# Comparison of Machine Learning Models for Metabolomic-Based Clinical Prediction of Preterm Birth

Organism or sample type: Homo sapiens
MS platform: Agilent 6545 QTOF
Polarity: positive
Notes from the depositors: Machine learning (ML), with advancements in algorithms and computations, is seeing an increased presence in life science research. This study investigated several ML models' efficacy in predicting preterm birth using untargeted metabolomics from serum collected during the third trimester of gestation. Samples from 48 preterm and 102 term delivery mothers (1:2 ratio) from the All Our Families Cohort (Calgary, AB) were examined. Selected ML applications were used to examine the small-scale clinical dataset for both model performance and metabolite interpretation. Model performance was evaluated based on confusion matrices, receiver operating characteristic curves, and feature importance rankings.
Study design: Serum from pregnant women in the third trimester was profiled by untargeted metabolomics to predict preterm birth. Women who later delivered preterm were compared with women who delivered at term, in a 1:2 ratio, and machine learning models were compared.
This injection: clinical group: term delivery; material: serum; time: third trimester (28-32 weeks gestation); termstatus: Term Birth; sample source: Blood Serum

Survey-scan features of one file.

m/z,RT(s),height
120.080,269,3.6e3
328.231,269,1.6e3
331.171,269,1.3e3
223.153,269,1.2e3
153.090,269,9.3e2
402.268,269,9.1e2
301.151,270,7.6e2
241.104,270,3.3e3
254.136,270,1.1e3
848.486,270,1.1e3
311.205,270,8.1e2
175.076,270,2.1e3
511.286,270,9.4e2
552.806,271,2.5e3
194.115,271,1.7e3
562.312,271,1.1e3
875.503,271,1.0e3
237.168,271,8.0e2
818.476,271,4.4e3
207.098,271,2.0e3
568.789,271,1.9e3
197.115,271,1.8e3
568.538,271,1.2e3
541.814,271,7.7e2
504.278,272,7.6e2
476.267,272,9.5e2
569.038,272,1.1e3
495.239,273,1.8e3
608.841,273,1.8e3
123.044,273,9.3e2
565.281,273,7.9e2
639.357,273,7.9e2
129.091,273,2.1e3
269.098,273,1.1e3
559.813,273,8.2e2
490.285,273,8.1e2
170.117,274,3.0e3
617.345,274,1.5e3
188.128,274,1.2e3
985.569,274,1.1e3
240.156,274,9.4e2
204.063,274,8.5e2
530.823,274,7.6e2
142.122,274,1.0e3
608.340,274,2.5e3
386.203,274,2.3e3
253.140,274,1.4e3
248.125,274,1.2e3
180.102,274,8.6e2
566.329,275,2.2e3
588.373,275,2.2e3
213.073,275,8.8e2
358.208,275,1.3e3
196.095,275,1.1e3
617.846,275,1.0e3
421.203,276,1.2e3
347.166,276,4.8e3
520.331,276,3.5e3
664.375,276,1.6e3
414.234,276,8.1e2
255.120,276,3.1e3
402.234,277,1.5e3
193.081,277,3.2e3
245.087,277,2.0e3
138.062,277,1.7e3
118.050,277,1.1e3
251.146,277,9.9e2
83.530,277,8.5e2
174.091,278,5.1e3
104.044,278,4.6e3
106.991,278,8.6e2
172.144,278,1.0e3
211.142,278,9.8e2
239.087,279,2.8e3
451.249,279,2.2e3
929.544,279,2.1e3
203.044,279,1.5e3
139.075,279,1.3e3
469.276,279,9.4e2
221.078,279,3.3e3
192.101,279,1.7e3
137.096,279,7.8e2
191.067,280,1.3e3
205.044,280,2.9e3
307.099,280,2.7e3
111.525,280,8.2e2
183.062,281,5.5e3
195.099,281,3.9e3
199.027,281,1.3e3
233.114,281,1.3e3
539.266,281,1.2e3
120.531,281,1.1e3
372.257,281,2.2e3
663.874,281,1.7e3
123.091,281,1.1e3
930.546,281,1.1e3
144.549,281,9.1e2
167.106,281,1.2e3
262.088,281,7.5e2
279.119,282,1.2e3
